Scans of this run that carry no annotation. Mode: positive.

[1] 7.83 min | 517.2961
peaks = {
    517.2884: 999,
    357.3017: 92,
    279.1931: 76,
    265.2501: 58,
    266.2596: 30,
    339.2916: 28,
    289.0784: 27,
    366.3301: 27,
    465.2884: 26,
    489.9037: 26
}

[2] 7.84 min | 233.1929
peaks = {
    233.1893: 999,
    217.1586: 261,
    161.0957: 111,
    175.1160: 47,
    201.1212: 44
}

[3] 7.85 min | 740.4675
peaks = {
    302.1597: 999,
    594.4021: 970,
    740.4578: 622,
    576.3892: 348,
    275.2398: 342,
    183.1740: 331,
    247.2404: 266,
    595.4077: 222,
    95.0866: 192,
    362.3076: 185
}

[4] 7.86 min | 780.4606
peaks = {
    780.4520: 999,
    634.3946: 365,
    380.1686: 247,
    635.4007: 148,
    616.3816: 99,
    708.4302: 92,
    308.1454: 89,
    423.2755: 69,
    601.4484: 67,
    381.1725: 59
}

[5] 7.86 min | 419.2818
peaks = {
    419.2776: 999,
    294.1423: 39,
    398.7155: 31,
    185.0963: 29,
    163.0621: 24,
    139.0865: 24,
    142.0625: 23,
    292.1299: 23,
    329.1966: 23,
    385.1942: 22
}

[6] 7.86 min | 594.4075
peaks = {
    594.4016: 999,
    435.2084: 520,
    155.1051: 410,
    592.2098: 365,
    566.2467: 347,
    591.4274: 333,
    287.1376: 306,
    574.4127: 292,
    107.0876: 283,
    317.2796: 283
}

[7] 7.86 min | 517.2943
peaks = {
    517.2901: 999,
    265.2561: 239,
    279.1944: 162,
    357.3014: 141,
    339.2888: 122,
    515.4352: 122,
    247.2393: 119,
    515.3505: 119,
    515.3073: 114,
    514.4320: 107
}

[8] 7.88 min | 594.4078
peaks = {
    594.4055: 999,
    294.2507: 175,
    147.1148: 153,
    302.1642: 137,
    247.2403: 126,
    592.4302: 119,
    215.1321: 112,
    535.2667: 110,
    592.5044: 110,
    430.8631: 107
}

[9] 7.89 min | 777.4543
peaks = {
    634.3930: 999,
    594.4013: 492,
    380.1696: 383,
    740.4643: 320,
    635.3954: 237,
    595.4026: 187,
    616.3745: 151,
    741.4626: 142,
    708.4262: 141,
    302.1598: 110
}

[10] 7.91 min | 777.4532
peaks = {
    634.3940: 999,
    635.3939: 457,
    594.3989: 400,
    740.4577: 342,
    380.1713: 319,
    381.1679: 215,
    708.4144: 176,
    595.4048: 163,
    636.4052: 162,
    741.4653: 133
}

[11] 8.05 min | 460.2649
peaks = {
    315.1801: 999,
    441.3289: 909,
    457.2451: 666,
    113.0671: 612,
    215.0908: 612,
    377.1967: 585,
    306.6884: 531,
    458.3778: 441,
    192.1055: 432,
    411.2202: 414
}

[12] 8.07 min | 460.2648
peaks = {
    460.2593: 999,
    362.1887: 212,
    208.1286: 95,
    364.1841: 94,
    315.1784: 75,
    199.0954: 71,
    145.0977: 64,
    127.0515: 60,
    445.3568: 58,
    231.1026: 54
}

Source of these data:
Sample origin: Cyanobacteria
Instrument: maXis
Preparation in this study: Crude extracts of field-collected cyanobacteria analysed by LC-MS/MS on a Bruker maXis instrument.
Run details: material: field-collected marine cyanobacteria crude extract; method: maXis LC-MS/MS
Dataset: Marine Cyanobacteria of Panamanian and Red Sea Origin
